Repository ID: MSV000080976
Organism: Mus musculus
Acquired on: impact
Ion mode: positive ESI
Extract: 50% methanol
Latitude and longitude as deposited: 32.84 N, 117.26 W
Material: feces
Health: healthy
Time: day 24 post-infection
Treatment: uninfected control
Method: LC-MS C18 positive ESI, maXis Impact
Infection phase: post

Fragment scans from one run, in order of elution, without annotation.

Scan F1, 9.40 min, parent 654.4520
651.419 404
621.417 340
563.372 433
505.328 408
447.291 670
389.250 571
177.117 431
175.138 784
157.127 340
133.091 699
117.095 999
115.080 573
99.086 440
87.049 386

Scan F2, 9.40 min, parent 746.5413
679.462 330
621.418 451
563.377 515
505.335 529
447.293 629
389.253 456
233.178 421
175.137 743
157.127 351
133.091 279
117.096 999
115.080 403
99.086 430
87.050 260

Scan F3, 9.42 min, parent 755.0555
737.503 397
679.458 549
621.419 686
563.379 727
505.336 783
447.296 935
389.253 727
233.178 537
186.128 561
175.137 757
157.127 404
157.108 332
117.096 999
115.080 336

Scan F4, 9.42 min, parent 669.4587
621.417 601
563.376 691
505.334 839
498.310 422
469.289 377
447.294 930
440.269 468
393.213 608
389.253 999
313.202 427
175.137 687
157.126 446
133.090 387
117.096 953

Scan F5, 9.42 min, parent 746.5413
679.460 319
621.419 397
563.375 424
505.335 537
447.295 621
389.253 621
233.178 489
175.137 909
157.126 408
133.091 386
117.096 999
115.080 412
99.086 425
87.050 280

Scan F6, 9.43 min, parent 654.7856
639.394 383
621.419 581
563.377 558
505.333 853
476.296 334
447.290 999
389.250 694
349.185 334
331.209 348
175.137 729
117.095 760
115.080 390
99.086 365
87.049 380

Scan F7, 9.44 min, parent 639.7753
637.934 416
637.682 544
637.425 488
563.377 464
505.336 601
447.294 631
389.252 747
233.179 399
175.137 549
133.090 511
117.096 999
115.080 469
99.086 393
87.050 443

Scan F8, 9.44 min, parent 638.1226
636.163 404
635.912 617
635.663 942
635.415 999
635.087 482
621.418 443
563.375 475
505.332 734
447.294 829
389.253 569
313.202 402
175.137 739
133.091 564
117.096 881

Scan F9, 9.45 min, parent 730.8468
728.999 393
728.498 513
728.141 330
727.810 768
727.474 999
727.143 859
233.178 387
177.116 365
175.138 542
157.127 389
133.091 485
117.096 705
115.081 363
99.085 362

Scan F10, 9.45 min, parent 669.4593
621.418 548
563.376 715
505.337 616
498.312 370
447.295 999
411.249 365
393.208 403
389.254 809
371.244 425
175.137 606
157.127 452
133.091 374
117.096 698
99.085 382

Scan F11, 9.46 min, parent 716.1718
713.475 396
713.133 746
712.801 721
712.465 509
233.178 372
177.117 504
175.137 692
157.128 546
133.090 895
117.096 999
115.080 454
99.085 356
89.065 502
87.050 374

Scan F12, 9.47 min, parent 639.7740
637.682 466
621.421 431
563.379 525
505.336 661
483.309 324
454.286 328
447.295 999
425.266 332
389.253 743
363.201 343
331.212 321
175.137 615
133.091 364
117.096 880

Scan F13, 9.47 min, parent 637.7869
635.663 320
635.416 341
634.751 601
634.418 625
621.418 511
563.377 645
505.336 774
447.296 999
425.263 363
389.254 731
363.202 357
233.179 336
175.137 741
117.096 801

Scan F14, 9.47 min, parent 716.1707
713.464 447
713.139 659
712.802 736
712.466 417
505.339 461
447.289 387
177.116 602
175.137 910
157.126 581
133.090 900
117.096 999
115.081 564
89.065 381
87.050 504

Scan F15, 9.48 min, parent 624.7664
623.036 182
622.031 999
621.420 175
609.384 155
563.378 261
505.336 251
461.294 146
447.294 341
389.254 245
233.180 140
175.137 232
157.127 190
133.091 205
117.096 415

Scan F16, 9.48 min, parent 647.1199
644.419 654
644.086 601
625.417 464
625.084 683
624.751 736
621.418 599
563.379 627
505.332 534
447.294 878
389.252 643
175.136 650
157.127 460
117.096 999
115.080 467

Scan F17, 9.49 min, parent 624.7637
622.029 999
621.419 283
609.382 208
563.377 309
505.336 395
447.295 512
403.253 172
389.253 357
377.216 201
233.180 161
175.136 244
157.126 164
133.091 206
117.096 400

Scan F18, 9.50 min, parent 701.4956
698.955 441
698.459 999
698.127 385
697.441 287
505.325 262
233.177 308
177.118 300
175.137 545
157.128 487
133.091 624
117.096 824
115.080 358
99.085 407
89.065 271

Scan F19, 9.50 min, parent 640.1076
637.930 406
637.686 538
637.431 476
621.423 624
563.378 540
505.337 701
454.286 390
447.296 999
389.252 818
331.211 414
313.201 413
175.138 427
133.090 418
117.095 868

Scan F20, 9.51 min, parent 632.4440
629.745 392
629.409 373
621.419 376
610.075 315
563.376 521
505.337 548
447.296 636
389.253 683
233.178 311
175.137 726
157.127 302
133.090 378
117.096 999
87.051 295

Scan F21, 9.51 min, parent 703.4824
648.764 313
549.349 314
505.334 386
447.290 533
433.277 413
389.248 370
177.117 437
175.137 747
157.128 447
133.090 651
117.096 999
115.081 436
99.086 415
89.066 316

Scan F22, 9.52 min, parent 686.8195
685.213 761
684.966 505
684.455 480
684.117 417
683.787 734
683.445 733
463.289 440
175.137 716
157.126 436
133.091 755
117.096 999
115.080 447
99.085 440
87.050 452

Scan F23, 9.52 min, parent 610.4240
565.359 481
563.377 645
505.336 979
447.295 999
410.260 372
389.252 890
333.192 390
331.212 379
313.202 519
233.178 451
175.137 747
157.127 370
133.091 398
117.096 925

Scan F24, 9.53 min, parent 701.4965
698.955 497
698.457 999
698.127 708
697.788 397
621.417 388
563.376 405
505.336 491
447.293 494
389.254 376
233.179 327
175.138 804
157.127 388
133.091 629
117.096 984

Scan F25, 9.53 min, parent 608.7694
565.359 316
563.374 632
507.316 306
505.337 863
447.293 998
439.281 345
410.261 319
389.252 999
331.210 378
175.136 597
157.126 358
117.096 653
115.080 303
99.086 303

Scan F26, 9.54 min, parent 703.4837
679.463 650
621.419 678
607.397 476
563.375 663
549.349 599
505.336 758
491.310 519
447.296 902
433.269 462
389.253 793
355.072 604
175.137 922
133.091 694
117.096 999

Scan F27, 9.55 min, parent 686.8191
685.212 576
684.964 389
683.788 409
683.444 502
563.372 337
505.336 427
447.293 483
389.251 329
233.177 313
175.137 697
157.127 415
133.091 506
117.096 999
99.086 347

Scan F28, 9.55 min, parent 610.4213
565.359 342
563.380 590
505.336 826
497.323 290
449.275 332
447.295 999
439.281 366
410.260 402
389.252 842
333.193 286
331.211 311
313.202 303
175.137 597
117.096 843

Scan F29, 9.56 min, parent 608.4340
605.401 550
605.066 588
565.358 271
563.379 475
505.336 717
449.277 354
447.296 999
391.231 275
389.254 704
331.211 292
313.203 354
175.137 589
117.096 676
115.080 288

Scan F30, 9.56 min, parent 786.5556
737.501 493
679.462 618
621.419 760
563.378 742
505.336 826
447.294 999
389.253 743
331.212 246
233.178 334
186.128 447
175.137 525
157.126 271
157.109 341
117.096 657

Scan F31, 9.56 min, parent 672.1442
669.441 507
669.112 496
668.777 520
505.330 318
447.293 322
419.265 294
405.246 284
389.249 339
175.137 633
133.090 481
117.096 999
115.080 424
99.086 405
89.065 306

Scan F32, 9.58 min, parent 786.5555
737.503 485
680.465 278
679.461 643
621.418 723
563.378 947
505.337 980
447.294 999
389.254 745
331.213 281
233.178 318
186.128 465
175.136 550
157.108 351
117.096 728

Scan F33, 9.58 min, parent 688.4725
685.459 541
685.215 433
683.418 451
679.461 590
621.421 598
563.377 757
505.334 882
498.311 451
447.295 949
393.212 591
389.253 705
175.137 725
133.091 497
117.095 999

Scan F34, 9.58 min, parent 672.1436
669.441 382
669.110 483
668.776 565
668.439 379
621.419 535
563.375 502
505.333 578
447.294 649
389.250 577
175.137 835
133.090 482
117.096 999
115.080 355
99.086 403

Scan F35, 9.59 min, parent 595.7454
579.371 363
563.376 669
505.337 660
463.285 383
447.295 999
446.288 436
405.249 344
389.255 963
371.242 345
331.211 418
313.203 364
233.179 324
175.138 564
117.096 627

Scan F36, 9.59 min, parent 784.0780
781.853 416
781.518 766
781.184 999
780.850 901
737.501 315
679.461 398
621.420 455
563.377 543
505.336 547
447.295 630
389.254 466
186.128 331
175.137 432
117.096 431

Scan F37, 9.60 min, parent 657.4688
654.770 358
654.434 606
654.100 446
563.378 402
505.338 455
447.294 535
389.253 365
175.137 594
157.128 402
133.090 522
117.096 999
115.081 353
89.065 384
87.049 405

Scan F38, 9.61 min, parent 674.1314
639.393 377
621.418 620
563.371 777
505.328 872
447.290 999
389.249 799
349.188 404
313.203 329
175.136 644
157.126 324
133.090 396
117.096 892
115.080 353
99.085 339

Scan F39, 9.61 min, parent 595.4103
579.370 367
563.374 524
505.337 757
447.293 870
417.268 311
405.246 332
389.253 999
388.249 328
371.243 346
347.205 301
175.137 491
157.126 316
133.091 309
117.095 688

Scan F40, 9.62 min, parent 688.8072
685.460 452
683.421 423
679.461 625
621.418 678
563.376 765
527.332 403
505.336 880
498.311 447
447.294 999
411.250 421
393.211 438
389.251 717
175.137 687
117.096 890

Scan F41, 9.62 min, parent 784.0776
781.852 380
781.516 744
781.183 999
780.849 829
737.498 275
679.462 279
621.416 278
563.380 409
505.335 416
447.294 436
389.252 375
186.128 235
175.137 357
117.096 394

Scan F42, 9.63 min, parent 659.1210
653.407 345
621.417 387
563.378 619
505.335 776
454.286 331
447.294 826
425.265 368
389.254 837
175.137 719
157.126 319
133.090 497
117.096 999
115.081 340
99.085 415

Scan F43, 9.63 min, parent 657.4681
654.431 561
654.100 545
653.410 536
621.422 609
595.366 384
563.378 721
505.336 683
447.295 930
389.254 737
363.202 370
331.212 369
175.137 729
133.090 403
117.096 999

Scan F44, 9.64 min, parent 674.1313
639.391 423
621.416 628
563.374 808
534.338 335
505.332 943
476.298 448
447.291 999
418.257 322
389.250 933
349.185 382
331.208 360
175.136 557
133.091 364
117.096 731

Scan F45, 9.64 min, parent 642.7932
639.758 496
639.668 510
639.420 999
639.165 382
563.378 463
505.336 557
447.295 761
389.255 708
233.178 408
175.137 739
157.127 542
133.091 476
117.095 959
115.080 397

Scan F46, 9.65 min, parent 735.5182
732.818 320
732.483 999
732.150 939
731.812 620
233.177 333
177.118 346
175.137 723
157.126 490
144.082 286
133.091 740
117.095 850
115.080 440
99.085 600
87.049 335

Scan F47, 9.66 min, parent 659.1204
653.410 439
621.420 726
595.369 383
563.377 732
505.336 766
483.307 419
447.295 999
425.265 398
389.254 730
363.203 352
175.138 630
157.127 416
117.096 905
99.086 361

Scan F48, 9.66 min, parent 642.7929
639.758 426
639.423 831
621.420 630
563.380 628
505.337 754
461.293 434
447.294 875
389.254 780
377.215 410
233.179 407
175.138 720
157.127 423
133.091 389
117.096 999

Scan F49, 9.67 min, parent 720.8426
718.147 437
717.809 785
717.477 726
651.430 356
233.179 406
177.117 453
175.137 788
157.128 504
133.091 628
117.096 999
115.080 411
99.086 417
89.065 394
87.050 395

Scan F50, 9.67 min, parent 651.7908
649.424 435
648.754 402
621.419 466
563.379 486
505.339 746
447.293 867
389.253 567
363.201 361
233.178 513
175.138 682
157.127 401
117.095 999
115.080 458
99.086 347

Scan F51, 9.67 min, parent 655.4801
653.764 974
653.429 999
621.420 152
563.378 218
512.326 91
505.336 217
454.286 104
447.294 274
389.254 243
363.202 105
233.178 96
175.138 199
133.091 115
117.096 246

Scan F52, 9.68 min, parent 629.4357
627.908 959
626.926 416
626.674 497
626.426 448
621.415 537
563.378 606
505.336 662
447.295 999
389.253 832
233.178 442
175.137 657
117.096 789
115.080 424
87.050 402

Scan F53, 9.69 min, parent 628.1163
626.423 406
625.082 359
623.400 398
621.423 553
563.378 536
505.337 653
447.295 754
391.234 407
389.253 759
233.178 359
175.137 749
157.126 428
117.096 999
99.085 399

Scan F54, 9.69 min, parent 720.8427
718.147 522
717.810 885
717.473 925
717.138 562
621.417 400
505.333 450
447.292 455
177.117 420
175.137 839
157.127 541
133.090 582
117.096 999
115.081 439
99.086 494

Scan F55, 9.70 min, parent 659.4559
653.411 399
621.421 614
563.378 665
505.336 776
483.306 348
454.285 401
447.296 999
425.264 426
396.243 392
389.253 930
313.202 355
175.137 561
157.125 377
117.096 862

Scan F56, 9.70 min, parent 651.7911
650.177 314
649.426 384
630.094 408
629.757 889
629.424 655
621.416 500
563.378 545
505.339 575
447.293 840
389.253 571
233.178 335
175.137 702
117.096 999
99.086 317

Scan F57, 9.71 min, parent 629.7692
628.161 416
627.910 359
623.403 345
621.417 480
565.357 338
563.377 609
505.335 675
468.303 341
447.293 999
439.281 376
389.253 732
313.201 346
175.137 397
117.096 729

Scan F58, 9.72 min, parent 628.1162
624.749 503
624.409 367
623.399 520
621.418 560
565.359 386
563.378 693
505.335 788
447.295 999
439.282 366
391.232 412
389.253 876
175.137 624
157.126 429
117.095 800

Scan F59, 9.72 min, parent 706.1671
703.470 454
703.133 999
702.798 975
563.374 405
505.334 469
447.294 462
233.177 520
177.117 412
175.137 899
157.125 639
133.090 694
117.096 980
115.080 440
89.065 432

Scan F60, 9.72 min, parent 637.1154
621.417 480
615.082 379
614.746 383
563.377 637
505.336 673
447.294 999
435.258 316
389.254 725
313.201 329
233.178 357
175.137 877
117.096 831
115.080 321
99.085 317
